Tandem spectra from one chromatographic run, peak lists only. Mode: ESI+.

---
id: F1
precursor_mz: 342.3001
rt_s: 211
msms:
  95.0851: 5
  104.9630: 5
  105.0331: 38
  106.0383: 5
  111.0453: 4
  113.0981: 5
  119.0452: 5
  141.0946: 5
  146.0519: 5
  155.1062: 5
  163.0757: 100
  164.0798: 13
  181.0495: 12
  185.0973: 5
  200.1325: 5
  201.0590: 5
  213.0765: 5
  219.0616: 5
  238.1237: 5
  241.0941: 4
  258.0939: 4
  303.1357: 5

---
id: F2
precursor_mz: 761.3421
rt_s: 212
msms:
  140.0527: 8
  161.0599: 7
  167.0696: 14
  181.0492: 100
  182.0545: 12
  199.0609: 27
  205.0883: 8
  217.0850: 10
  235.0946: 8
  247.0947: 9
  265.1071: 15
  325.0949: 18
  331.1170: 7
  343.1011: 60
  344.1045: 13
  385.1589: 8
  401.1601: 34
  402.1612: 10
  418.1904: 9
  419.1689: 7
  434.2551: 9
  751.9441: 8

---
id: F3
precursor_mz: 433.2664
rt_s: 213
msms:
  107.0487: 50
  128.0634: 7
  131.0488: 19
  133.0648: 13
  147.0784: 12
  157.0654: 9
  158.0727: 9
  173.0587: 12
  173.0962: 19
  187.1127: 17
  189.1261: 11
  203.0710: 11
  213.1267: 12
  283.1696: 7
  305.1473: 12
  307.1690: 100
  308.1696: 19
  349.1791: 33
  361.1802: 28
  362.1812: 11
  379.1898: 8
  380.1892: 10

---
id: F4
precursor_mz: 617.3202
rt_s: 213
msms:
  95.0896: 21
  145.0470: 31
  149.0951: 16
  151.0680: 17
  164.0396: 19
  187.0500: 16
  209.1154: 24
  267.0921: 26
  280.0742: 18
  308.1746: 24
  317.1083: 18
  319.2219: 16
  335.0891: 27
  337.0978: 36
  337.1278: 32
  366.1419: 19
  424.5121: 21
  463.2019: 18
  528.6904: 16
  614.2498: 44
  614.7509: 100
  615.2593: 60

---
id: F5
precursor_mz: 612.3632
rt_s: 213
msms:
  105.0690: 14
  107.0492: 52
  115.0368: 17
  131.0571: 12
  133.0497: 48
  150.0771: 28
  267.1594: 12
  283.1686: 100
  284.1706: 20
  295.1024: 13
  301.1799: 19
  302.1765: 12
  304.1995: 17
  307.1697: 30
  308.1716: 23
  325.1771: 24
  349.1760: 18
  361.1789: 15
  379.1908: 15
  463.2318: 13
  609.3280: 14
  610.3182: 12

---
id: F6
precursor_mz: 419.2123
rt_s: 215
msms:
  107.0501: 17
  115.0543: 18
  145.0637: 52
  161.0562: 15
  167.0675: 35
  173.0576: 32
  190.0619: 26
  203.0725: 15
  205.0858: 100
  217.0851: 62
  223.0910: 18
  235.0971: 31
  236.0993: 22
  247.1010: 29
  265.1068: 30
  319.1031: 19
  331.1209: 20
  352.1361: 17
  371.1501: 22
  383.1463: 43
  401.1556: 22
  417.2201: 16

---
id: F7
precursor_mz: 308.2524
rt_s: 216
msms:
  99.9644: 39
  122.0598: 57
  123.0625: 41
  123.0834: 39
  124.0624: 39
  135.0397: 38
  136.0760: 100
  137.0805: 61
  146.1096: 38
  151.0753: 52
  165.0490: 39
  167.1044: 44
  176.9790: 38
  179.1363: 38
  189.1364: 39
  213.1172: 39
  234.1100: 41
  235.1380: 43
  245.1178: 57
  251.1527: 41
  275.1714: 46
  290.2082: 41

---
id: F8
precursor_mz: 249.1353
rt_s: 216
msms:
  105.0315: 35
  105.0694: 31
  130.0773: 29
  135.0745: 29
  159.0775: 35
  164.0702: 40
  167.1019: 34
  176.0783: 38
  180.0818: 31
  183.0285: 31
  184.0952: 38
  188.1214: 34
  191.1098: 34
  193.1214: 100
  203.1478: 43
  223.1146: 37
  224.0213: 32
  233.1939: 34
  247.0688: 41
  247.0885: 35
  247.0936: 63
  247.1275: 69

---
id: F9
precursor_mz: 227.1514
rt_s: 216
msms:
  93.0687: 16
  100.0440: 10
  105.0323: 10
  106.0393: 11
  109.1006: 10
  113.0595: 10
  116.9569: 12
  128.1188: 11
  135.1180: 59
  145.1010: 26
  149.0580: 47
  151.0509: 11
  157.9827: 11
  163.1115: 100
  164.1138: 37
  181.1239: 59
  186.9495: 14
  195.1075: 10
  209.0790: 16
  209.1166: 77
  210.1187: 21
  211.1219: 17

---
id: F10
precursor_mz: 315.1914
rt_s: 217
msms:
  104.9354: 6
  105.0332: 40
  105.0695: 12
  107.0492: 53
  108.0511: 9
  133.0641: 33
  149.0596: 100
  155.1121: 7
  165.0956: 6
  166.0549: 5
  175.1456: 6
  185.0839: 5
  190.0640: 5
  191.1088: 9
  194.0564: 5
  195.0187: 5
  203.1138: 5
  237.1039: 6
  263.2008: 5
  286.0684: 6
  295.1352: 6
  296.1907: 6

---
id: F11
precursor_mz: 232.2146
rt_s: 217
msms:
  88.0757: 6
  101.0626: 7
  105.0338: 11
  106.0855: 100
  107.0913: 7
  108.0923: 7
  127.1125: 10
  146.0471: 7
  150.0530: 6
  171.1386: 60
  173.1462: 7
  175.0745: 7
  187.1288: 8
  191.0519: 7
  197.0143: 8
  197.1427: 7
  209.0587: 7
  212.1285: 7
  214.1816: 9
  215.0686: 7
  216.0499: 8
  224.0598: 6

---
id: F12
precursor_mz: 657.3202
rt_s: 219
msms:
  107.0512: 8
  131.0497: 5
  133.1015: 8
  140.0472: 7
  149.0628: 8
  165.0943: 7
  167.1044: 5
  173.0574: 5
  181.0508: 100
  182.0544: 8
  199.0573: 14
  283.0848: 6
  284.1783: 5
  301.0959: 6
  321.1501: 10
  339.1639: 8
  343.1035: 48
  344.1068: 6
  375.1482: 5
  405.1682: 6
  435.2585: 6
  655.3763: 6

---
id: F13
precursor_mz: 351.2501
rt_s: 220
msms:
  95.0450: 24
  106.0373: 30
  111.8703: 24
  115.0554: 21
  127.0745: 21
  148.0870: 27
  159.1117: 21
  163.1166: 21
  167.1062: 27
  173.1071: 23
  220.0840: 20
  221.1057: 27
  248.1935: 22
  251.0992: 26
  259.1076: 26
  261.1414: 23
  300.1835: 20
  316.1143: 27
  317.2159: 23
  331.1893: 25
  349.1675: 46
  349.1981: 100

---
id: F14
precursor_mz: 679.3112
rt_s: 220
msms:
  93.0713: 6
  121.0625: 6
  125.0010: 9
  157.0981: 8
  159.0816: 8
  199.1270: 6
  243.1505: 7
  309.1994: 6
  335.1867: 9
  337.1057: 39
  339.1154: 9
  363.1789: 9
  365.1350: 100
  366.1397: 30
  366.2199: 6
  489.2842: 7
  507.6604: 6
  511.2998: 8
  591.6401: 7
  607.8583: 6
  656.8091: 6
  677.3845: 8

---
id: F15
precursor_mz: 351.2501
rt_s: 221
msms:
  92.0606: 7
  105.0446: 7
  109.0661: 12
  121.0669: 6
  136.9340: 6
  144.1194: 7
  171.1024: 11
  183.1024: 11
  201.1127: 8
  209.1192: 6
  221.1155: 6
  226.1062: 7
  227.1148: 7
  234.1922: 6
  237.0365: 6
  243.1267: 7
  258.1739: 6
  259.1662: 10
  263.0938: 7
  264.0724: 6
  317.2098: 7
  349.1977: 100

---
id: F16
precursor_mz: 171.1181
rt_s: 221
msms:
  91.0572: 8
  93.0706: 8
  93.9877: 5
  95.0849: 22
  99.0416: 13
  101.0567: 9
  102.0665: 6
  107.0819: 5
  109.1012: 38
  111.0810: 5
  113.0580: 11
  113.0975: 5
  117.0730: 5
  119.0851: 8
  127.0566: 6
  127.1111: 10
  137.0962: 30
  150.0073: 6
  150.9703: 6
  152.1108: 6
  153.1080: 5
  155.1075: 100

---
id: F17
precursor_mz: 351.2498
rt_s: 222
msms:
  91.0533: 18
  95.0844: 26
  121.1019: 22
  149.0951: 34
  151.0997: 19
  165.1262: 25
  177.1324: 25
  180.0844: 21
  189.0539: 22
  194.0619: 19
  205.1676: 23
  221.1175: 25
  234.1587: 23
  237.0640: 21
  244.0917: 19
  249.1403: 24
  253.1891: 20
  272.0931: 23
  279.1831: 19
  313.1659: 21
  349.1569: 35
  349.2012: 100

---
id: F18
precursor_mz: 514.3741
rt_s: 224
msms:
  97.1008: 10
  107.0872: 11
  133.0862: 10
  149.0975: 10
  188.1057: 11
  197.1176: 12
  203.1449: 10
  215.1290: 100
  259.1526: 23
  300.1902: 10
  318.1286: 10
  337.1036: 15
  347.2085: 20
  415.2397: 21
  435.2520: 12
  463.2512: 10
  479.2837: 87
  480.2842: 17
  481.2784: 14
  497.2124: 12
  497.2943: 60
  498.2972: 21

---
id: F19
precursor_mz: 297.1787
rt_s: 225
msms:
  99.0798: 47
  149.0983: 12
  163.0708: 11
  165.0697: 21
  181.0656: 12
  183.0810: 13
  190.0773: 12
  199.0738: 17
  202.0752: 21
  203.0853: 12
  209.1152: 21
  211.0750: 39
  213.0928: 15
  223.0745: 27
  237.0918: 91
  238.0972: 18
  251.1070: 19
  252.1082: 14
  261.1251: 19
  263.1642: 14
  279.1378: 100
  280.1411: 12

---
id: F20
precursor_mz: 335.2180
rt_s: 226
msms:
  120.0808: 100
  149.0595: 54
  150.0616: 36
  151.0386: 23
  151.0694: 24
  151.0899: 22
  177.8475: 23
  179.0692: 23
  197.0701: 27
  201.1294: 22
  207.1429: 23
  230.2143: 25
  246.1585: 22
  249.1056: 24
  272.1656: 27
  290.1747: 63
  302.6996: 23
  303.0664: 23
  313.1130: 22
  326.1682: 24
  333.1567: 50
  333.2075: 24

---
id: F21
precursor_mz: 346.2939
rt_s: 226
msms:
  105.0340: 12
  106.0346: 15
  107.0868: 9
  123.0798: 15
  131.0860: 12
  135.1169: 9
  149.0956: 14
  163.0738: 13
  164.0786: 20
  185.1270: 13
  193.1615: 18
  205.1248: 9
  211.1699: 37
  217.1560: 11
  275.2000: 18
  276.2082: 12
  291.1940: 17
  293.2119: 41
  294.2119: 23
  310.2345: 21
  311.2202: 100
  312.2225: 28

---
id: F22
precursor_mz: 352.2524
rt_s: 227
msms:
  105.0354: 74
  129.0702: 68
  143.1067: 61
  151.0777: 53
  190.1352: 55
  191.1316: 68
  196.0806: 58
  205.1191: 55
  206.1169: 61
  222.0259: 58
  235.1759: 53
  247.0233: 53
  250.1800: 55
  254.2562: 55
  274.1334: 63
  288.8289: 79
  289.1364: 66
  289.1906: 55
  306.1895: 76
  327.1276: 58
  331.1927: 58
  350.1990: 100

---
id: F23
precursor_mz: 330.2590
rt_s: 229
msms:
  75.0504: 7
  105.0342: 16
  111.0433: 7
  143.0687: 7
  149.0600: 100
  149.0943: 16
  150.0612: 10
  151.0924: 7
  154.0269: 7
  204.0981: 8
  209.1188: 13
  232.1036: 8
  236.0335: 7
  241.1373: 7
  245.1894: 7
  258.0716: 7
  274.1828: 7
  295.1885: 24
  296.1900: 10
  313.2433: 9
  315.1216: 8
  315.2028: 9

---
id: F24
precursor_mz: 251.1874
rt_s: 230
msms:
  115.0574: 38
  116.0619: 38
  119.0864: 48
  121.0952: 38
  135.0882: 38
  138.0552: 39
  146.0328: 39
  148.0481: 41
  174.0316: 61
  189.0525: 100
  189.1604: 38
  190.0623: 89
  200.0594: 38
  217.0500: 51
  218.0592: 56
  222.1029: 38
  225.0967: 39
  233.1466: 51
  234.0886: 38
  236.1220: 38
  249.0753: 64
  249.1467: 90

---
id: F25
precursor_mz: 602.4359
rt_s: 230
msms:
  105.0731: 14
  106.0310: 15
  135.0882: 13
  159.0790: 19
  163.0733: 15
  197.0266: 16
  215.1265: 100
  216.1303: 21
  241.1403: 21
  254.1452: 14
  262.1115: 14
  303.1897: 14
  375.2234: 14
  413.9200: 14
  435.2706: 16
  499.2288: 14
  529.4126: 14
  554.3238: 15
  559.9740: 17
  567.3342: 81
  585.3429: 26
  586.3516: 18

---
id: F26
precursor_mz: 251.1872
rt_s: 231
msms:
  109.0701: 52
  111.0778: 42
  118.0430: 52
  123.0833: 60
  145.0588: 55
  154.0564: 72
  165.0673: 80
  166.0855: 55
  178.0915: 50
  179.0027: 50
  190.0639: 55
  195.0962: 60
  199.1184: 57
  220.1369: 60
  231.1114: 55
  233.1478: 42
  233.9396: 50
  235.1850: 47
  249.1429: 100

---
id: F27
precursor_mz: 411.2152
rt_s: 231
msms:
  97.1028: 6
  121.0974: 6
  123.0458: 6
  143.1138: 6
  155.1045: 6
  176.1256: 7
  179.0035: 6
  185.0837: 7
  195.0987: 11
  197.1148: 6
  203.0400: 6
  203.1278: 6
  205.1589: 6
  217.0829: 100
  218.0864: 25
  282.1707: 6
  307.1345: 6
  330.1586: 6
  348.0826: 6
  351.1417: 13
  393.2166: 8
  409.2220: 15

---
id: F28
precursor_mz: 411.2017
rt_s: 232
msms:
  106.0700: 47
  109.0630: 45
  119.0856: 49
  158.9938: 44
  163.0734: 49
  199.1340: 100
  217.0847: 78
  231.1655: 44
  246.1492: 47
  259.0725: 45
  263.1703: 49
  291.0701: 45
  291.1163: 67
  293.1712: 51
  313.1729: 44
  329.0940: 49
  330.1082: 47
  343.1521: 45
  351.1386: 64
  374.2269: 69
  384.2560: 51
  409.2261: 45

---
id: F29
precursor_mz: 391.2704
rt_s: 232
msms:
  95.0857: 8
  124.0757: 9
  139.0757: 8
  149.1036: 9
  209.1105: 8
  209.1306: 9
  213.1115: 14
  217.1434: 33
  227.1247: 16
  231.1208: 23
  245.1438: 14
  246.1398: 11
  284.2117: 8
  295.1410: 10
  299.1899: 13
  335.2212: 11
  355.2099: 30
  356.2171: 14
  373.2228: 100
  374.2253: 38
  384.1780: 8
  389.1871: 25

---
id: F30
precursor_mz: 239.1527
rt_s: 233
msms:
  105.0334: 63
  106.0367: 6
  107.0407: 1
  123.0415: 1
  163.0755: 100
  164.0780: 17
  165.0802: 2

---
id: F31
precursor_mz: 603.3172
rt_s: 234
msms:
  105.0353: 3
  121.1018: 4
  133.0836: 8
  147.0460: 6
  191.0630: 3
  197.0814: 3
  223.1532: 3
  241.1158: 5
  261.1093: 25
  276.1253: 4
  285.1645: 3
  287.1656: 4
  291.8372: 4
  331.1639: 3
  365.1353: 100
  366.1395: 29
  367.1393: 7
  368.1113: 3
  386.1173: 3
  400.1465: 4
  435.2750: 4
  457.2561: 4

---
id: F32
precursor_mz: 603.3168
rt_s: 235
msms:
  120.0561: 7
  162.0974: 6
  169.1280: 6
  210.9749: 6
  211.1337: 5
  227.0897: 6
  233.0739: 12
  237.1528: 7
  261.1101: 26
  262.1195: 7
  265.1321: 5
  282.1843: 5
  294.0833: 5
  302.1259: 6
  337.1037: 8
  365.1367: 100
  366.1395: 46
  367.1380: 9
  371.1349: 6
  421.2414: 6
  424.1190: 6
  482.1464: 6

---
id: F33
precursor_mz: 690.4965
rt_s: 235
msms:
  97.1010: 25
  150.0971: 28
  161.0941: 24
  183.0744: 37
  215.1253: 100
  216.1311: 28
  217.1345: 34
  221.1403: 30
  223.1118: 27
  275.1603: 36
  349.1945: 43
  393.0753: 24
  509.1804: 25
  532.1020: 27
  613.2625: 24
  632.2245: 27
  655.3975: 32
  656.2327: 31
  668.9769: 25
  669.3753: 26
  673.4031: 63
  675.4274: 32

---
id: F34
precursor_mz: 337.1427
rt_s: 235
msms:
  93.0687: 35
  103.0552: 29
  129.0681: 27
  149.0734: 29
  161.0967: 27
  173.1386: 31
  175.0746: 30
  195.0354: 29
  196.1365: 32
  227.9787: 32
  245.1056: 31
  253.0723: 34
  256.1368: 27
  257.1018: 35
  257.1369: 32
  259.1717: 51
  267.0338: 31
  295.0551: 29
  301.1661: 27
  320.1556: 29
  331.1533: 32
  335.1826: 100

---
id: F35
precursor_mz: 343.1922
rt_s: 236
msms:
  105.0329: 52
  106.0354: 15
  109.0682: 8
  133.0992: 8
  139.1180: 8
  149.1316: 7
  163.0755: 100
  164.0789: 34
  178.1103: 8
  180.0872: 7
  199.0570: 9
  200.0765: 7
  223.1343: 13
  249.1864: 15
  251.0962: 8
  254.0885: 8
  269.1432: 7
  275.1452: 8
  276.9157: 8
  287.1861: 7
  305.1748: 10
  305.2513: 10

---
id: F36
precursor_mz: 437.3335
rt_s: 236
msms:
  95.0897: 25
  105.0732: 25
  119.0866: 22
  163.0735: 20
  165.0931: 21
  190.0751: 22
  199.1319: 33
  222.0677: 19
  223.1088: 18
  227.0610: 19
  227.1240: 55
  243.1640: 22
  256.1622: 22
  301.8117: 19
  325.1783: 20
  337.1098: 23
  368.2184: 19
  416.7366: 20
  419.2038: 23
  421.2316: 19
  434.2307: 29
  435.2746: 100

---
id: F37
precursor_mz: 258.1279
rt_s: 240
msms:
  74.9334: 1
  105.0333: 41
  105.0731: 1
  106.0365: 6
  107.0387: 1
  118.0474: 1
  160.9886: 2
  163.0757: 100
  164.0787: 17
  165.0817: 5
  179.0004: 4
  194.0813: 2
  197.0116: 4
  205.1277: 2
  209.0637: 2
  211.0297: 2
  215.0221: 2
  239.1271: 38
  240.1330: 16
  241.1338: 2
  242.1326: 2
  244.0762: 2

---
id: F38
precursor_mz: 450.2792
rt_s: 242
msms:
  101.0607: 4
  111.0456: 8
  113.0607: 2
  127.0712: 4
  155.0694: 14
  215.0275: 2
  217.1016: 4
  235.0875: 2
  236.0701: 2
  239.1071: 2
  244.0917: 2
  245.0960: 2
  261.1149: 3
  314.8535: 2
  389.1765: 3
  393.2342: 2
  433.2060: 100
  434.2103: 22
  435.2123: 7
  447.2920: 3
  448.2363: 2
  448.2827: 3

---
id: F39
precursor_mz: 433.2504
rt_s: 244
msms:
  121.0384: 10
  123.0773: 25
  141.0971: 10
  151.0753: 14
  155.0709: 17
  164.0753: 13
  171.1027: 14
  177.1086: 10
  187.0981: 12
  213.1107: 29
  227.1271: 100
  231.1242: 29
  243.1256: 20
  245.1396: 19
  246.1368: 10
  317.1614: 18
  383.2009: 35
  385.1397: 10
  401.2127: 62
  413.2184: 73
  414.2216: 25
  415.2258: 12

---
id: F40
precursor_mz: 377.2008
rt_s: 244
msms:
  105.0324: 5
  125.0986: 2
  148.0458: 2
  153.1080: 2
  160.9892: 7
  179.0016: 8
  197.0135: 7
  197.0823: 6
  206.0897: 3
  215.0230: 5
  226.1691: 2
  258.1008: 100
  259.1032: 5
  260.0984: 3
  277.0760: 9
  295.0848: 16
  313.0962: 5
  357.2134: 2
  359.2246: 2
  359.2609: 2
  375.1847: 2
  375.2195: 2

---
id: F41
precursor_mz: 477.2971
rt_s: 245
msms:
  98.1066: 4
  105.0334: 45
  106.0382: 13
  117.0897: 20
  123.0450: 6
  163.0760: 98
  164.0777: 13
  173.1229: 5
  227.1317: 5
  239.0150: 5
  239.1279: 100
  239.1682: 6
  240.1291: 17
  245.1383: 5
  261.1047: 8
  289.1667: 6
  336.6937: 5
  398.2202: 8
  441.2466: 5
  475.2149: 5
  475.2607: 5
  477.2903: 6

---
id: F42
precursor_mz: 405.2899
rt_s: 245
msms:
  91.0559: 5
  125.0948: 6
  143.1051: 9
  171.1027: 19
  183.0313: 5
  189.1129: 18
  213.1116: 9
  217.1427: 46
  218.1473: 15
  219.1426: 7
  227.1268: 21
  228.1255: 8
  245.1369: 49
  246.1407: 12
  273.1733: 8
  287.0176: 6
  313.1988: 7
  327.0992: 6
  369.2285: 29
  371.2104: 8
  387.2386: 100
  388.2418: 17

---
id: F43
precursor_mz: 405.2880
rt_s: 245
msms:
  125.0975: 15
  149.0927: 14
  171.1006: 27
  179.0002: 11
  183.1102: 12
  189.1123: 23
  213.1674: 11
  217.1424: 100
  227.1272: 40
  245.1358: 63
  246.1497: 25
  265.1413: 12
  295.1868: 12
  351.2467: 12
  367.6577: 12
  369.2238: 39
  371.2094: 13
  372.2054: 12
  387.2369: 76
  388.2411: 24
  403.1719: 20
  403.2473: 15

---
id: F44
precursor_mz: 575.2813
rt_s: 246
msms:
  105.0711: 9
  133.1006: 6
  149.0685: 7
  162.0975: 5
  189.1251: 5
  246.1524: 5
  261.1090: 71
  262.1081: 15
  263.1192: 5
  278.0980: 6
  312.0939: 6
  335.1879: 6
  337.1047: 100
  338.1078: 31
  339.1071: 7
  340.7148: 6
  365.1324: 30
  443.2673: 6
  473.2083: 6
  548.8192: 6
  556.2968: 6
  573.3396: 10

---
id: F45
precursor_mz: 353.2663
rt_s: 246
msms:
  111.0789: 75
  129.0635: 81
  129.0974: 62
  149.0587: 72
  167.1044: 91
  171.0962: 72
  198.0736: 72
  200.1637: 69
  217.1532: 66
  223.1384: 69
  227.1298: 69
  230.0305: 78
  237.0855: 84
  240.1721: 81
  261.1502: 69
  275.2144: 69
  293.0443: 75
  308.0154: 66
  334.2296: 72
  337.1680: 72
  344.1474: 69
  351.2136: 100

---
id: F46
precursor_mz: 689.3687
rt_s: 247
msms:
  117.0730: 52
  159.0841: 56
  165.1236: 56
  166.0651: 67
  235.0937: 54
  240.1474: 52
  273.1543: 100
  339.2484: 63
  341.2177: 71
  365.1402: 73
  365.2104: 71
  374.2014: 52
  433.2490: 54
  463.1890: 52
  501.0521: 65
  531.2901: 52
  538.6708: 58
  552.0842: 54
  587.6763: 54
  608.6672: 54
  664.7971: 54
  686.4703: 60

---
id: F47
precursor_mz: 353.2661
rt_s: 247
msms:
  105.0690: 31
  138.0927: 37
  163.0776: 35
  165.0802: 32
  173.0600: 35
  177.0954: 45
  180.1164: 35
  188.1256: 31
  188.1529: 34
  189.9900: 34
  213.1259: 32
  233.1619: 34
  239.1271: 34
  242.9964: 34
  268.1133: 31
  271.1068: 35
  275.1780: 32
  291.0803: 32
  312.0410: 34
  312.1710: 34
  337.1570: 52
  351.2123: 100

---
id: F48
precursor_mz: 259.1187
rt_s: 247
msms:
  105.0364: 22
  106.0869: 35
  113.1356: 16
  121.0647: 17
  148.9155: 13
  151.1071: 13
  163.0730: 12
  164.0796: 16
  164.9627: 15
  172.0936: 13
  190.0475: 14
  199.1696: 100
  200.1684: 23
  208.0912: 19
  214.1605: 14
  227.0848: 17
  241.1868: 13

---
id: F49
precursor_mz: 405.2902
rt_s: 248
msms:
  107.0860: 3
  125.0957: 9
  143.1083: 3
  171.1017: 14
  189.1120: 6
  193.1196: 2
  199.1313: 5
  211.1350: 2
  217.1435: 17
  218.1465: 3
  227.1273: 19
  228.1314: 4
  229.1394: 2
  245.1376: 33
  246.1428: 4
  247.1420: 2
  313.2057: 2
  369.2259: 21
  370.2295: 6
  387.2377: 100
  388.2414: 25
  389.2423: 3

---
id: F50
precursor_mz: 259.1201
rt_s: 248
msms:
  105.0334: 34
  106.0872: 80
  109.1014: 39
  125.1010: 47
  143.0070: 34
  143.0759: 37
  143.1116: 39
  155.1468: 42
  163.0778: 34
  164.0784: 80
  166.0857: 42
  167.1044: 37
  173.0940: 51
  193.0579: 42
  197.1596: 36
  199.1700: 100
  214.2304: 41
  218.1005: 39
  226.1032: 53
  237.0580: 37
  238.0385: 37
  243.2104: 36

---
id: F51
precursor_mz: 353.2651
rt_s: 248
msms:
  109.0661: 37
  119.0345: 41
  121.0713: 39
  127.1126: 46
  136.9945: 39
  145.0638: 37
  151.1100: 37
  163.1039: 42
  175.1103: 42
  181.0623: 44
  211.0962: 44
  215.0226: 37
  231.1022: 44
  237.1712: 41
  247.1172: 41
  280.2473: 41
  285.1008: 41
  287.0478: 39
  313.0886: 44
  314.3141: 39
  351.1845: 49
  351.2161: 100

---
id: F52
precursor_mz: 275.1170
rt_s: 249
msms:
  105.0344: 100
  129.0838: 51
  135.0791: 47
  155.0923: 47
  169.1565: 44
  177.0531: 47
  177.1636: 71
  186.0806: 44
  193.1574: 44
  199.0990: 49
  205.0794: 42
  215.0343: 56
  215.1189: 47
  220.1489: 42
  232.1310: 51
  233.1152: 62
  234.1497: 49
  239.1161: 47
  244.0856: 53
  256.1940: 51
  263.1054: 49
  273.1700: 49

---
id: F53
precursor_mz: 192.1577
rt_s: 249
msms:
  91.0532: 26
  92.0563: 13
  100.0738: 9
  105.0324: 10
  107.0860: 13
  109.0287: 11
  115.0106: 10
  119.0483: 100
  120.0526: 28
  123.0459: 13
  124.0470: 12
  133.0694: 11
  133.0990: 7
  134.0482: 11
  135.1160: 28
  149.0988: 8
  153.0391: 10
  174.0868: 9
  176.0941: 9
  179.0800: 9
  186.1186: 11
  189.1251: 10

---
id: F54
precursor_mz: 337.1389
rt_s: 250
msms:
  105.0670: 28
  135.0167: 26
  153.0588: 25
  193.1021: 26
  215.1567: 26
  221.1116: 33
  227.0968: 33
  231.0538: 25
  235.1303: 24
  244.0980: 26
  273.0943: 24
  275.1945: 26
  282.6922: 28
  287.1994: 24
  294.2162: 31
  297.0638: 24
  311.0500: 24
  318.2139: 24
  319.1864: 24
  329.1266: 28
  335.1724: 37
  335.2174: 100

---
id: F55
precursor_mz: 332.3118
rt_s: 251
msms:
  105.0333: 34
  123.1143: 10
  137.0643: 8
  149.0594: 100
  150.0609: 12
  153.0047: 7
  177.1299: 7
  201.1607: 7
  223.2097: 8
  229.0455: 7
  253.0943: 8
  255.1036: 7
  277.2234: 7
  278.2511: 8
  279.2132: 7
  286.7313: 7
  295.0832: 7
  296.2609: 11
  310.1301: 8
  314.2666: 44
  315.2725: 16
  330.2645: 7

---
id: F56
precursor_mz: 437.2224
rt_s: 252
msms:
  107.0552: 9
  133.0986: 12
  137.0620: 7
  141.0758: 9
  142.0751: 7
  157.0993: 12
  167.1122: 7
  190.0695: 7
  204.0898: 8
  227.1328: 7
  235.1331: 29
  249.1540: 10
  299.2103: 9
  303.1532: 7
  317.1354: 30
  318.1390: 25
  330.2168: 7
  377.1578: 100
  378.1614: 14
  428.7461: 9
  435.1526: 8
  435.2710: 50

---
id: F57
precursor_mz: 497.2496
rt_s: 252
msms:
  98.1046: 7
  101.0627: 8
  109.0599: 8
  113.0257: 8
  115.0533: 9
  117.0695: 8
  131.0724: 7
  131.0884: 7
  143.0902: 10
  153.0883: 8
  165.0905: 8
  167.0762: 8
  189.1661: 8
  209.1078: 8
  221.0840: 7
  259.0960: 24
  261.1085: 100
  262.1153: 25
  270.1748: 7
  425.2294: 8
  437.1817: 11
  479.2926: 12

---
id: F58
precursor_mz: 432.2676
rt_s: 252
msms:
  117.0667: 10
  127.0723: 13
  129.0725: 16
  131.0825: 9
  133.0327: 11
  133.0661: 9
  142.0791: 16
  157.1043: 10
  161.0891: 10
  175.1072: 22
  186.1023: 9
  225.1178: 12
  227.1239: 12
  235.1317: 100
  295.1538: 70
  296.1526: 19
  306.1550: 9
  331.1967: 9
  349.2115: 9
  355.1731: 9
  395.2093: 11
  413.2081: 14

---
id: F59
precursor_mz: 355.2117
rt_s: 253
msms:
  115.0533: 11
  129.0680: 13
  142.0741: 7
  157.1068: 8
  159.0817: 7
  173.0496: 7
  175.1135: 12
  176.1187: 8
  204.0102: 9
  234.1163: 8
  235.0755: 8
  235.1320: 100
  236.1366: 8
  237.9926: 7
  242.0924: 8
  258.1075: 8
  263.1493: 9
  277.2234: 8
  282.1209: 7
  283.1069: 7
  323.1843: 14
  353.2263: 11

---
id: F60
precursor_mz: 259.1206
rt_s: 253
msms:
  109.1014: 52
  111.0824: 55
  123.0768: 52
  125.0588: 52
  139.0730: 55
  141.1656: 100
  149.0709: 66
  152.0740: 68
  164.0783: 91
  166.0652: 59
  171.0962: 52
  177.0267: 59
  185.8122: 59
  190.0449: 59
  197.0787: 68
  207.0572: 61
  226.1092: 75
  236.1039: 57
  241.1529: 55
  243.1484: 59
  246.1462: 80
  257.2443: 57

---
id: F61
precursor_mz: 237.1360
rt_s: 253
msms:
  105.0337: 56
  109.1014: 5
  115.0741: 19
  117.0902: 6
  123.1187: 5
  125.0928: 8
  130.9996: 5
  137.0969: 5
  146.0376: 5
  147.0605: 5
  155.0650: 5
  160.0712: 5
  163.0759: 100
  164.0813: 8
  169.0582: 6
  189.0403: 5
  189.1169: 6
  209.0531: 7
  221.1560: 8
  222.1091: 5
  227.0592: 7
  235.1303: 7

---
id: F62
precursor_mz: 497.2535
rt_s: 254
msms:
  115.0554: 5
  125.0610: 5
  153.0858: 5
  165.0905: 5
  173.0679: 6
  192.9778: 5
  215.0197: 8
  259.0939: 100
  260.0944: 25
  261.1099: 83
  262.1136: 11
  319.1403: 5
  359.6956: 5
  373.2407: 5
  421.2170: 5
  437.1354: 5
  443.3192: 6
  452.2323: 7
  467.2501: 6
  479.3392: 7
  490.2699: 5
  495.2459: 11

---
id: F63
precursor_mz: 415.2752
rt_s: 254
msms:
  97.1070: 12
  111.0873: 12
  125.0957: 50
  135.0791: 14
  143.1023: 12
  155.1060: 14
  171.1008: 100
  172.1067: 11
  189.1124: 50
  190.1176: 11
  211.1048: 12
  227.0617: 14
  227.1266: 57
  228.1314: 25
  235.1364: 12
  245.1432: 11
  253.1417: 14
  261.1111: 68
  283.1537: 12
  307.1436: 11
  397.2206: 67
  399.2420: 14

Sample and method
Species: Homo sapiens
Instrument: maXis
Sample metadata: material: skin swab
Data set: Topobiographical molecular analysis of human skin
